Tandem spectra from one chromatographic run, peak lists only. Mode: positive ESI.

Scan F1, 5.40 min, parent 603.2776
Major [over 40%] at m/z 216.0762.
Moderate [10 to 40%] at m/z 603.2786, 193.0861.
Minor [up to 10%] at m/z 487.1939, 409.1839, 351.1779, 295.1150, 293.0994, 235.0943, 217.0804, 215.0680, 201.0524, 194.0900, 191.0320, 167.0680, 165.0912, 133.0651, 133.0262, 105.0701, 95.0856, 81.0701, 57.0704.

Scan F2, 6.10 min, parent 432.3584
Major [over 40%] at m/z 191.1067, 164.0834.
Moderate [10 to 40%] at m/z 432.3571, 189.0910, 152.0833.
Minor [up to 10%] at m/z 418.2726, 414.3488, 229.0017, 203.1073, 192.1105, 190.0983, 163.1120, 151.0756, 135.0805, 119.0858, 109.1014, 107.0854, 95.0857, 89.0601, 83.0857, 81.0700, 57.0704.

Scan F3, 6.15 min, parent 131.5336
Major [over 40%] at m/z 97.0096, 88.0044.
Moderate [10 to 40%] at m/z 115.9642, 98.0073, 89.0021.
Minor [up to 10%] at m/z 117.9597, 116.9722, 113.9638, 112.0182, 111.0203, 106.0149, 100.0145, 94.0043, 87.0042, 86.0965, 85.0762, 78.9990.

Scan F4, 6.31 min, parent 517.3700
Major [over 40%] at m/z 392.3524, 233.1151, 122.0966.
Moderate [10 to 40%] at m/z 517.3738, 247.1807.
Minor [up to 10%] at m/z 506.2480, 393.3591, 391.3416, 390.3364, 234.1188, 182.1174, 167.0699, 164.1070, 136.1122, 133.1011, 126.0910, 107.0857, 101.0596, 95.0857, 83.0859, 81.0701, 71.0856.

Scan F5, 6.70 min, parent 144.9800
Major [over 40%] at m/z 121.9662.
Moderate [10 to 40%] at m/z 103.9557, 62.9295.
Minor [up to 10%] at m/z 144.9823.

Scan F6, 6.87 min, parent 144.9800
Major [over 40%] at m/z 121.9662.
Moderate [10 to 40%] at m/z 103.9556, 62.9295.
Minor [up to 10%] at m/z 144.9823, 80.9396.

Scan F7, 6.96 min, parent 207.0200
Major [over 40%] at m/z 115.9641.
Moderate [10 to 40%] at m/z 184.0016, 133.9747, 73.0651.
Minor [up to 10%] at m/z 190.0978, 184.1295, 165.9913, 165.1133, 156.9907, 147.1169, 147.0798, 144.8696, 118.0803, 69.0450.

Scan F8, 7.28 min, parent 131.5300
Major [over 40%] at m/z 97.0097, 88.0044.
Moderate [10 to 40%] at m/z 115.9642, 98.0073, 89.0021.
Minor [up to 10%] at m/z 121.9662, 117.9597, 116.9723, 111.0203, 106.0149, 100.0145, 90.9768, 87.0042, 86.0966, 78.9990, 73.0287, 62.9295.

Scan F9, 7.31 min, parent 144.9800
Major [over 40%] at m/z 121.9662.
Moderate [10 to 40%] at m/z 103.9556, 62.9295.
Minor [up to 10%] at m/z 144.9822, 80.9395.

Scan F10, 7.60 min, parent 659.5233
Major [over 40%] at m/z 659.5197, 319.1880.
Moderate [10 to 40%] at m/z 59.0496.
Minor [up to 10%] at m/z 592.5275, 485.9001, 413.9113, 348.1621, 320.1898, 264.2676, 133.1009, 117.0913, 109.1013, 103.0397, 95.0855, 87.0440, 86.0965, 83.0853, 81.0700, 71.0859, 71.0822, 67.0545, 57.0341.

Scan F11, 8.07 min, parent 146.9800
Major [over 40%] at m/z 123.9645.
Moderate [10 to 40%] at m/z 124.0150, 64.9277.
Minor [up to 10%] at m/z 146.9807, 142.0257, 123.0227, 122.9694, 122.0193, 121.9664, 119.0853, 112.1119, 105.9539, 105.0701, 97.0076, 91.0544, 88.9527, 86.9558, 84.9598, 84.0810, 82.9380, 72.0812, 62.9294.

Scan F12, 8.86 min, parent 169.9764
Major [over 40%] at m/z 56.9654.
Moderate [10 to 40%] at m/z 116.0020, 97.9914, 84.9599.
Minor [up to 10%] at m/z 155.0340, 142.0354, 141.0549, 131.9742, 125.0964, 125.0600, 123.0806, 113.9641, 111.0442, 109.0287, 107.9600, 102.9706, 101.9861, 95.0857, 83.9759, 81.0702, 74.9757, 57.0705.

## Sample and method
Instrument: Q Exactive
This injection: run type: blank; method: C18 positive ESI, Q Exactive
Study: Amerindians UrbanizationGradient
